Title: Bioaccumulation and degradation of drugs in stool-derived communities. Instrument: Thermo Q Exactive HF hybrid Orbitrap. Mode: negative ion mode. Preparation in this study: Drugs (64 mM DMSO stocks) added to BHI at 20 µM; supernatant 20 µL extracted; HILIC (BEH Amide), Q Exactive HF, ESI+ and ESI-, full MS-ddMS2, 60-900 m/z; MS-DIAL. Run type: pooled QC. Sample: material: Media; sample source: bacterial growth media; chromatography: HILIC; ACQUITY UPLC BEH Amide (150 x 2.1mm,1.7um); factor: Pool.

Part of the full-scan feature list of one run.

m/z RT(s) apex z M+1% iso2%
286.141 143 2.3e5 - - -
235.072 143 2.2e5 - - -
206.057 143 2.1e5 - - -
336.153 143 2.1e5 - - -
231.098 143 2.1e5 - - -
615.315 143 2.0e5 - - -
399.188 143 2.0e5 - - -
355.163 143 1.9e5 - - -
454.267 143 1.9e5 - - -
226.065 143 1.9e5 - - -
240.099 143 1.8e5 - - -
74.024 143 1.8e5 - - -
492.257 143 1.7e5 - - -
243.146 143 1.5e5 - - -
356.123 143 1.4e5 - - -
362.136 143 1.4e5 - - -
315.120 143 1.4e5 - - -
245.096 143 1.4e5 - - -
409.165 143 1.3e5 - - -
413.241 143 1.3e5 - - -
289.141 143 1.2e5 - - -
296.099 143 9.9e5 1 11 -
174.040 143 9.1e5 - - -
551.284 143 8.1e5 1 22 -
545.283 143 6.2e5 1 28 -
201.124 143 4.6e5 - - -
354.126 143 4.4e5 - - -
395.167 143 3.4e5 - - -
324.193 143 3.0e5 - - -
371.230 143 2.5e5 - - -
134.864 143 2.3e5 - - -
501.304 143 2.2e5 - - -
427.256 143 2.2e5 - - -
174.077 143 1.8e5 - - -
211.072 143 1.7e5 - - -
152.048 143 1.7e5 - - -
429.272 143 1.5e5 - - -
159.029 143 1.3e5 - - -
498.213 143 1.3e5 - - -
144.991 143 1.2e5 - - -
427.176 144 1.4e6 1 23 -
356.183 144 7.4e5 1 18 -
279.135 144 6.8e5 - - -
364.128 144 6.0e5 1 18 30
241.094 144 5.3e5 - - -
819.427 144 4.7e5 1 43 -
399.164 144 4.6e5 - - -
387.150 144 4.6e5 1 16 -
273.088 144 4.3e5 - - -
453.236 144 3.7e5 - - -
393.201 144 3.1e5 - - -
283.069 144 3.1e5 - - -
264.055 144 1.7e5 - - -
440.252 144 1.6e5 - - -
445.169 144 1.6e5 - - -
414.186 144 1.4e5 - - -
432.142 144 1.2e5 - - -
188.056 144 7.9e5 - - -
633.326 144 3.8e5 1 45 -
119.059 144 3.3e5 - - -
137.986 144 2.6e5 - - -
345.223 144 2.5e5 - - -
367.154 144 2.2e5 - - -
298.177 144 2.2e5 - - -
525.304 144 1.6e5 - - -
420.235 144 1.5e5 - - -
406.220 145 9.9e5 1 17 -
190.928 145 6.8e5 - - -
226.131 145 6.6e5 - - -
146.938 145 4.5e5 - - -
534.297 145 3.5e5 - - -
368.120 145 2.0e5 - - -
514.325 145 1.9e5 - - -
253.120 145 1.6e5 - - -
272.137 145 1.4e5 - - -
573.362 145 9.8e5 1 31 -
310.078 145 8.4e5 - - -
502.325 145 7.4e5 1 26 -
157.061 145 3.7e5 - - -
417.199 145 2.7e5 - - -
329.133 145 2.2e5 - - -
100.003 145 1.9e5 - - -
112.962 145 1.7e5 - - -
728.346 145 6.7e5 1 36 14
202.072 145 4.6e5 - - -
349.173 145 3.4e5 - - -
447.246 145 2.1e5 - - -
113.006 145 2.1e5 - - -
337.126 145 1.7e5 - - -
335.183 145 1.5e5 - - -
251.117 145 1.4e5 - - -
202.997 145 1.2e5 - - -
219.044 146 8.5e5 - - -
387.225 146 7.3e5 1 18 -
146.045 146 7.0e5 - - -
61.987 146 6.7e5 - - -
241.083 146 2.8e5 - - -
370.137 146 2.5e5 - - -
399.108 146 2.1e5 - - -
374.087 146 2.0e5 - - -
126.055 146 1.5e5 - - -
326.110 146 1.4e5 - - -
373.173 146 1.2e5 - - -
328.107 146 1.3e6 1 15 -
301.141 146 5.5e5 1 10 -
397.020 146 4.8e5 - - -
343.199 146 3.2e5 - - -
98.024 146 3.1e5 - - -
201.051 146 2.9e5 - - -
274.120 146 2.8e5 - - -
193.073 146 2.6e5 - - -
294.083 146 2.3e5 - - -
237.099 146 2.3e5 - - -
516.250 146 2.0e5 - - -
272.125 146 1.9e5 - - -
513.304 146 1.8e5 - - -
284.045 146 1.7e5 - - -
243.099 146 1.5e5 - - -
391.139 146 1.4e5 - - -
484.278 146 1.4e5 - - -
178.976 146 1.4e5 - - -
273.109 146 1.4e5 - - -
252.994 146 1.3e5 - - -
423.202 146 1.2e5 - - -
242.052 147 1.1e6 1 7 -
259.049 147 1.1e6 - - -
293.974 147 1.1e6 1 9 -
287.125 147 8.7e5 1 12 -
448.231 147 6.4e5 1 22 -
355.162 147 6.3e5 - - -
277.119 147 5.5e5 1 18 -
78.985 147 5.5e5 - - -
351.060 147 3.2e5 - - -
335.073 147 3.2e5 - - -
176.002 147 3.1e5 - - -
367.105 147 3.1e5 - - -
191.019 147 3.0e5 - - -
369.178 147 3.0e5 - - -
283.945 147 2.6e5 - - -
201.088 147 2.2e5 - - -
158.045 147 2.1e5 - - -
471.283 147 1.9e5 - - -
371.230 147 1.9e5 - - -
287.968 147 1.8e5 - - -
157.025 147 1.8e5 - - -
334.977 147 1.8e5 - - -
387.061 147 1.7e5 - - -
793.411 147 1.6e5 - - -
469.230 147 1.5e5 - - -
240.099 147 1.4e5 - - -
405.155 147 1.4e5 - - -
419.207 147 1.4e5 - - -
387.189 147 1.2e5 - - -
457.183 147 1.2e5 - - -
187.941 147 1.2e6 - - -
231.099 147 7.9e5 - - -
445.183 147 7.5e5 1 18 -
232.931 147 6.9e5 1 20 -
302.136 147 5.5e5 - - -
156.093 147 3.6e5 - - -
304.134 147 3.4e5 - - -
229.937 147 3.1e5 - - -
243.062 147 2.8e5 - - -
219.077 147 2.7e5 - - -
257.114 147 2.4e5 - - -
233.930 147 1.8e5 - - -
218.067 147 1.8e5 - - -
274.093 147 1.8e5 - - -
147.029 147 1.7e5 - - -
442.267 147 1.6e5 - - -
429.199 147 1.6e5 - - -
249.019 147 1.5e5 - - -
175.024 147 1.5e5 - - -
188.941 147 1.3e5 - - -
217.090 147 1.3e5 - - -
367.136 147 1.2e5 - - -
187.072 148 8.0e5 - - -
756.395 148 5.9e5 1 54 -
510.267 148 4.2e5 1 25 -
617.277 148 1.6e5 - - -
267.010 148 1.5e5 - - -
227.078 148 1.4e5 - - -
217.083 148 1.4e5 - - -
345.131 148 1.2e5 - - -
246.062 148 1.2e5 - - -
142.050 148 1.0e6 - - -
279.135 148 6.8e5 1 18 -
366.180 148 6.5e5 1 14 26
322.115 148 5.3e5 - - -
272.162 148 3.6e5 - - -
459.199 148 2.4e5 - - -
470.262 148 1.5e5 - - -
177.040 148 3.7e5 - - -
376.188 148 3.6e5 - - -
245.096 148 3.6e5 - - -
144.077 148 2.7e5 - - -
363.178 148 2.7e5 - - -
174.077 148 2.4e5 - - -
323.102 148 2.1e5 - - -
316.115 148 1.7e5 - - -
501.200 148 1.6e5 - - -
409.147 149 8.6e5 - - -
365.120 149 8.5e5 - - -
88.039 149 3.6e5 - - -
117.928 149 3.2e5 - - -
201.957 149 3.2e5 - - -
319.097 149 2.9e5 - - -
131.045 149 2.3e5 - - -
236.093 149 2.2e5 - - -
170.045 149 2.0e5 - - -
333.131 149 1.9e5 - - -
314.136 149 1.8e5 - - -
235.926 149 1.6e5 - - -
114.933 149 1.5e5 - - -
105.018 149 1.4e5 - - -
141.066 149 1.3e5 - - -
373.209 149 1.2e5 - - -
401.157 149 5.1e5 - - -
297.070 149 5.1e5 - - -
313.114 149 4.2e5 - - -
396.033 149 3.4e5 - - -
284.162 149 3.1e5 - - -
379.136 149 2.9e5 - - -
260.104 149 2.4e5 - - -
224.067 149 2.1e5 - - -
409.246 149 2.1e5 - - -
71.013 150 1.1e6 - - -
143.034 150 1.1e6 1 6 -
269.112 150 6.6e5 1 11 -
129.936 150 5.6e5 - - -
131.034 150 4.5e5 - - -
266.088 150 3.4e5 - - -
187.022 150 3.0e5 - - -
394.891 150 2.7e5 - - -
326.125 150 2.7e5 - - -
252.099 150 2.6e5 - - -
657.326 150 2.3e5 - - -
174.926 150 1.9e5 - - -
261.979 150 1.9e5 - - -
281.112 150 1.8e5 - - -
114.027 150 1.3e5 - - -
523.252 150 2.3e5 - - -
826.855 151 3.6e5 - - -
289.081 151 2.5e5 - - -
894.842 151 2.3e5 - - -
337.099 151 2.1e5 - - -
725.376 151 1.9e5 2 112 -
793.363 151 1.4e5 2 86 -
248.054 151 1.2e6 1 10 -
792.861 151 9.7e5 1 13 -
316.041 151 8.1e5 - - -
267.060 151 7.1e5 - - -
758.867 151 6.2e5 1 11 -
335.047 151 3.7e5 - - -
384.029 151 3.3e5 - - -
622.892 151 3.0e5 - - -
452.016 151 2.3e5 - - -
84.990 151 1.7e5 - - -
520.004 151 1.3e5 - - -
403.035 151 1.3e5 - - -
690.880 151 5.9e5 - - -
860.849 151 5.3e5 1 17 -
184.059 151 3.3e5 - - -
102.956 151 2.2e5 - - -
112.648 151 1.6e5 - - -
827.357 151 1.3e5 - - -
691.381 152 1.3e5 - - -
160.061 152 1.1e6 - - -
132.923 152 9.8e5 - - -
323.084 152 4.8e5 - - -
299.123 152 4.4e5 - - -
98.938 152 3.4e5 - - -
391.072 152 2.2e5 - - -
228.049 152 1.9e5 - - -
360.128 152 1.8e5 - - -
367.110 152 1.7e5 - - -
353.094 152 1.5e5 - - -
543.168 152 1.5e5 - - -
133.923 152 1.5e5 - - -
467.973 153 6.6e5 - - -
116.920 153 6.6e5 - - -
101.933 153 6.2e5 - - -
535.960 153 4.9e5 - - -
99.925 153 4.3e5 - - -
603.948 153 3.8e5 - - -
145.923 153 3.8e5 - - -
113.925 153 3.6e5 - - -
671.935 153 3.6e5 - - -
739.923 153 2.6e5 - - -
215.997 153 1.7e5 - - -
156.077 153 1.6e5 - - -
489.236 153 1.4e5 - - -
495.190 153 1.4e5 - - -
331.998 153 1.2e6 - - -
105.018 153 1.1e6 - - -
173.926 153 9.2e5 - - -
399.985 153 9.0e5 1 13 -
129.936 153 3.6e5 - - -
223.083 153 2.9e5 - - -
370.162 153 2.7e5 - - -
102.931 153 1.8e5 - - -
227.077 154 1.1e6 - - -
124.006 154 6.0e5 - - -
473.208 154 5.7e5 - - -
475.181 154 3.5e5 - - -
358.198 154 3.5e5 - - -
225.088 154 3.0e5 - - -
201.981 154 2.8e5 - - -
443.178 154 2.5e5 - - -
372.214 154 2.0e5 - - -
512.273 154 1.8e5 - - -
215.103 154 1.8e5 - - -
427.183 154 1.4e5 - - -
506.237 154 1.4e6 1 31 -
219.081 154 1.2e6 1 10 -
347.047 154 9.6e5 - - -
381.188 154 8.5e5 - - -
499.205 154 5.6e5 - - -
415.035 154 4.9e5 - - -
399.144 154 3.8e5 - - -
483.022 154 3.4e5 - - -
338.134 154 3.2e5 - - -
305.018 154 3.1e5 - - -
272.162 154 2.8e5 - - -
551.010 154 2.4e5 - - -
171.041 154 2.3e5 - - -
102.019 154 1.8e5 - - -
209.066 154 1.7e5 - - -
270.146 154 1.6e5 - - -
206.103 154 1.4e5 - - -
411.199 154 1.1e6 - - -
77.024 154 9.6e5 - - -
338.109 154 9.5e5 - - -
284.162 154 8.7e5 - - -
77.026 154 8.6e5 - - -
602.284 154 7.6e5 1 35 -
129.032 154 6.4e5 - - -
356.147 154 5.9e5 - - -
185.056 154 5.7e5 - - -
201.051 154 5.0e5 - - -
170.045 154 5.0e5 - - -
316.188 154 3.6e5 - - -
202.108 154 3.3e5 - - -
256.044 154 3.1e5 - - -
128.443 154 3.0e5 - - -
369.215 154 3.0e5 - - -
327.131 154 3.0e5 - - -
326.109 154 3.0e5 - - -
357.214 154 2.8e5 - - -
340.125 154 2.5e5 - - -
626.316 154 2.4e5 - - -
167.020 154 2.2e5 - - -
342.131 154 1.8e5 - - -
400.220 154 1.7e5 - - -
326.135 154 1.4e5 - - -
92.006 154 1.3e5 - - -
385.209 155 1.3e6 - - -
188.056 155 1.1e6 - - -
346.162 155 9.3e5 - - -
132.029 155 7.3e5 - - -
173.056 155 6.1e5 - - -
329.109 155 5.4e5 - - -
371.266 155 4.8e5 - - -
114.055 155 4.0e5 - - -
569.258 155 3.7e5 - - -
284.045 155 3.2e5 - - -
262.093 155 3.1e5 - - -
429.155 155 3.0e5 - - -
415.220 155 2.7e5 - - -
217.083 155 2.5e5 - - -
95.013 155 2.4e5 - - -
379.172 155 2.4e5 - - -
125.024 155 1.9e5 - - -
421.184 155 1.9e5 - - -
314.172 155 1.8e5 - - -
278.115 155 1.6e5 - - -
99.008 155 1.3e5 - - -
94.994 155 1.2e5 - - -
249.091 155 1.3e6 - - -
279.099 155 1.3e6 - - -
217.030 155 1.2e6 - - -
144.029 155 1.2e6 - - -
115.003 155 1.2e6 - - -
278.981 155 1.2e6 - - -
332.183 155 1.1e6 - - -
216.051 155 1.0e6 - - -
193.071 155 8.0e5 - - -
131.034 155 7.4e5 - - -
68.995 155 6.9e5 - - -
264.110 155 4.6e5 - - -
324.094 155 4.6e5 - - -
61.987 155 4.4e5 - - -
176.056 155 4.1e5 - - -
250.095 155 4.0e5 - - -
117.928 155 3.9e5 - - -
416.131 155 3.8e5 - - -
126.019 155 3.8e5 - - -
242.052 155 3.7e5 - - -
204.051 155 3.7e5 - - -
242.078 155 3.5e5 - - -
